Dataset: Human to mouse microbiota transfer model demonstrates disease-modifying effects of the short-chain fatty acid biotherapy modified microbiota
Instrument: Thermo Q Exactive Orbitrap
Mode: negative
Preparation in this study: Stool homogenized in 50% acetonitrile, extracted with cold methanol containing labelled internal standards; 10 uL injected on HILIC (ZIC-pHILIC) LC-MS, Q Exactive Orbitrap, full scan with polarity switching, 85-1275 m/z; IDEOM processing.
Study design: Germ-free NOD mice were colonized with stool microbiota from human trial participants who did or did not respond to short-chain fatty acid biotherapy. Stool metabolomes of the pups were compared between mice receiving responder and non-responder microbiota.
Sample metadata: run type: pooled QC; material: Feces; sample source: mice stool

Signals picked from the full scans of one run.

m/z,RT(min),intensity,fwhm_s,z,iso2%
303.090,4.62,2.5e6,7,-,-
273.077,4.62,2.5e6,6,-,-
330.235,4.62,2.4e6,26,-,-
115.076,4.62,2.4e6,6,-,-
583.287,4.62,2.4e6,6,-,-
203.129,4.62,2.3e6,10,-,-
447.311,4.62,1.6e6,20,-,-
654.298,4.62,1.4e6,10,-,-
295.130,4.63,2.9e6,10,-,-
300.193,4.63,2.7e6,6,-,-
289.112,4.63,2.0e6,11,-,-
490.219,4.63,1.7e6,14,-,-
251.202,4.63,1.6e6,9,-,-
209.082,4.63,1.5e6,5,-,-
268.141,4.63,1.5e6,6,-,-
330.203,4.65,2.4e6,11,-,-
201.113,4.65,2.0e6,7,-,-
423.176,4.65,1.8e6,6,-,-
381.191,4.65,1.6e6,10,-,-
381.228,4.65,1.4e6,7,-,-
241.145,4.65,1.4e6,11,-,-
293.151,4.65,1.4e6,9,-,-
340.188,4.65,1.2e6,5,-,-
285.207,4.66,2.8e6,13,-,-
228.634,4.66,2.7e6,5,-,-
565.322,4.66,2.5e6,5,-,-
379.212,4.66,2.4e6,7,-,-
275.131,4.66,2.3e6,18,-,-
528.263,4.66,2.3e6,7,-,-
423.203,4.66,2.1e6,10,-,-
183.102,4.66,2.1e6,19,-,-
450.296,4.66,2.0e6,6,-,-
142.100,4.66,1.9e6,8,-,-
157.087,4.66,1.6e6,6,-,-
154.062,4.66,1.1e6,7,-,-
128.035,4.68,3.0e6,6,-,-
285.170,4.68,3.0e6,9,-,-
373.169,4.68,2.9e6,36,-,-
163.105,4.68,2.8e6,5,-,-
267.160,4.68,2.5e6,14,-,-
432.241,4.68,2.4e6,4,-,-
422.264,4.68,2.4e6,10,-,-
378.200,4.68,2.3e6,14,-,-
214.610,4.68,2.3e6,6,-,-
391.211,4.68,2.2e6,7,-,-
601.286,4.68,2.2e6,14,-,-
304.117,4.68,2.2e6,14,-,-
327.181,4.68,2.1e6,11,-,-
430.225,4.68,2.1e6,6,-,-
429.248,4.68,2.1e6,5,-,-
233.101,4.68,2.1e6,20,-,-
353.196,4.68,2.1e6,14,-,-
653.336,4.68,2.0e6,5,-,-
315.127,4.68,2.0e6,6,-,-
192.108,4.68,1.9e6,5,-,-
522.246,4.68,1.9e6,5,-,-
317.640,4.68,1.9e6,6,-,-
219.086,4.68,1.8e6,7,-,-
380.176,4.68,1.6e6,13,-,-
271.129,4.68,1.5e6,6,-,-
195.102,4.68,1.5e6,5,-,-
232.642,4.68,1.4e6,5,-,-
314.209,4.68,1.3e6,5,-,-
441.192,4.68,1.3e6,13,-,-
540.256,4.69,3.0e6,5,-,-
466.293,4.69,2.9e6,4,-,-
297.616,4.69,2.8e6,9,-,-
203.100,4.69,2.5e6,4,-,-
211.098,4.69,2.3e6,9,-,-
349.140,4.69,2.3e6,7,-,-
293.132,4.69,2.1e6,5,-,-
255.160,4.69,2.1e6,17,-,-
325.141,4.69,1.7e6,4,-,-
554.281,4.69,1.7e6,8,-,-
355.212,4.69,1.7e6,6,-,-
582.283,4.69,1.6e6,8,-,-
266.127,4.69,1.4e6,8,-,-
256.139,4.69,1.3e6,8,-,-
200.594,4.71,1.9e6,7,-,-
323.659,4.71,1.4e6,6,-,-
169.087,4.71,1.3e6,8,-,-
194.580,4.71,1.1e6,6,-,-
222.118,4.71,1.1e6,8,-,-
193.070,4.71,9.8e5,5,-,-
150.097,4.72,2.3e6,7,-,-
257.176,4.72,1.5e6,9,-,-
279.274,4.72,1.2e6,11,-,-
236.056,4.72,8.8e5,14,-,-
395.165,4.74,1.6e6,14,-,-
484.315,4.76,1.5e6,11,-,-
503.250,4.76,1.5e6,13,-,-
450.223,4.76,1.3e6,8,-,-
481.298,4.76,1.2e6,8,-,-
279.191,4.76,1.1e6,5,-,-
329.103,4.77,1.0e6,14,-,-
378.174,4.77,8.1e5,5,-,-
293.176,4.79,1.4e6,17,-,-
456.356,4.79,1.4e6,17,-,-
496.269,4.79,1.2e6,7,-,-
501.357,4.79,8.7e5,14,-,-
394.132,4.80,8.9e5,6,-,-
482.254,4.80,8.7e5,6,-,-
393.227,4.83,1.9e6,19,-,-
225.160,4.83,1.3e6,10,-,-
171.139,4.83,1.2e6,13,-,-
471.312,4.83,1.2e6,16,-,-
461.363,4.83,8.1e5,9,-,-
245.048,4.83,5.4e5,7,-,-
433.331,4.85,1.3e6,14,-,-
165.055,4.85,1.1e6,12,-,-
267.030,4.85,7.4e5,10,-,-
941.508,4.88,1.5e6,14,-,-
179.035,4.88,1.4e6,12,-,-
513.271,4.88,1.3e6,14,-,-
272.065,4.88,9.7e5,9,-,-
258.085,4.89,9.3e5,14,-,-
349.093,4.89,8.8e5,7,-,-
123.902,4.89,8.2e5,14,-,-
166.054,4.89,7.5e5,13,-,-
237.040,4.91,9.8e5,13,-,-
100.985,4.92,1.1e6,16,-,-
478.293,4.94,1.5e6,15,-,-
654.298,4.95,1.2e6,7,-,-
475.256,4.95,1.2e6,12,-,-
374.171,4.95,1.0e6,13,-,-
490.360,4.97,1.7e6,22,-,-
517.283,4.97,1.4e6,15,-,-
324.131,4.97,1.4e6,13,-,-
393.289,4.97,1.2e6,24,-,-
520.332,4.98,2.2e6,9,-,-
283.113,4.98,1.5e6,6,-,-
447.311,4.98,1.4e6,14,-,-
227.155,4.98,1.1e6,7,-,-
263.058,4.98,9.8e5,12,-,-
183.102,5.00,2.6e6,8,-,-
309.146,5.00,2.3e6,8,-,-
214.108,5.00,2.2e6,10,-,-
314.208,5.00,2.2e6,8,-,-
328.221,5.00,2.0e6,5,-,-
164.113,5.00,2.0e6,10,-,-
279.087,5.00,1.8e6,13,-,-
271.130,5.00,1.8e6,8,-,-
319.130,5.00,1.7e6,9,-,-
323.162,5.00,1.6e6,8,-,-
241.144,5.00,1.6e6,12,-,-
363.155,5.00,1.6e6,8,-,-
375.273,5.00,1.5e6,19,-,-
565.322,5.00,1.3e6,8,-,-
301.144,5.00,1.3e6,44,-,-
415.187,5.00,1.3e6,9,-,-
287.056,5.00,1.2e6,20,-,-
233.102,5.00,1.2e6,8,-,-
348.157,5.00,1.2e6,6,-,-
277.072,5.00,1.1e6,13,-,-
377.291,5.00,1.0e6,9,-,-
276.139,5.00,1.0e6,10,-,-
348.192,5.00,9.6e5,13,-,-
297.041,5.00,7.1e5,11,-,-
255.160,5.01,2.8e6,7,-,-
203.083,5.01,2.8e6,8,-,-
465.322,5.01,2.7e6,7,-,-
471.241,5.01,2.6e6,7,-,-
403.233,5.01,2.5e6,8,-,-
261.127,5.01,2.4e6,7,-,-
429.249,5.01,2.4e6,5,-,-
325.140,5.01,2.3e6,7,-,-
202.076,5.01,2.3e6,8,-,-
423.202,5.01,2.3e6,5,-,-
410.194,5.01,2.2e6,5,-,-
326.172,5.01,2.2e6,8,-,-
364.187,5.01,2.2e6,8,-,-
466.293,5.01,2.1e6,10,-,-
315.144,5.01,2.1e6,6,-,-
389.252,5.01,2.0e6,12,-,-
200.093,5.01,1.9e6,8,-,-
227.083,5.01,1.7e6,5,-,-
390.202,5.01,1.7e6,21,-,-
446.156,5.01,1.6e6,5,-,-
169.087,5.01,1.6e6,9,-,-
269.176,5.01,1.6e6,6,-,-
317.114,5.01,1.6e6,11,-,-
129.092,5.01,1.6e6,7,-,-
375.202,5.01,1.5e6,9,-,-
380.176,5.01,1.5e6,9,-,-
417.248,5.01,1.4e6,5,-,-
461.290,5.01,1.4e6,10,-,-
448.236,5.01,1.3e6,5,-,-
325.093,5.01,1.3e6,5,-,-
213.113,5.01,1.3e6,9,-,-
271.191,5.01,1.3e6,7,-,-
361.140,5.01,1.3e6,10,-,-
377.173,5.01,1.3e6,13,-,-
552.267,5.01,1.3e6,10,-,-
241.118,5.01,1.2e6,18,-,-
430.226,5.01,1.2e6,12,-,-
307.083,5.01,1.2e6,17,-,-
285.148,5.01,1.1e6,10,-,-
296.133,5.01,1.1e6,9,-,-
202.109,5.01,1.1e6,7,-,-
120.012,5.01,1.1e6,5,-,-
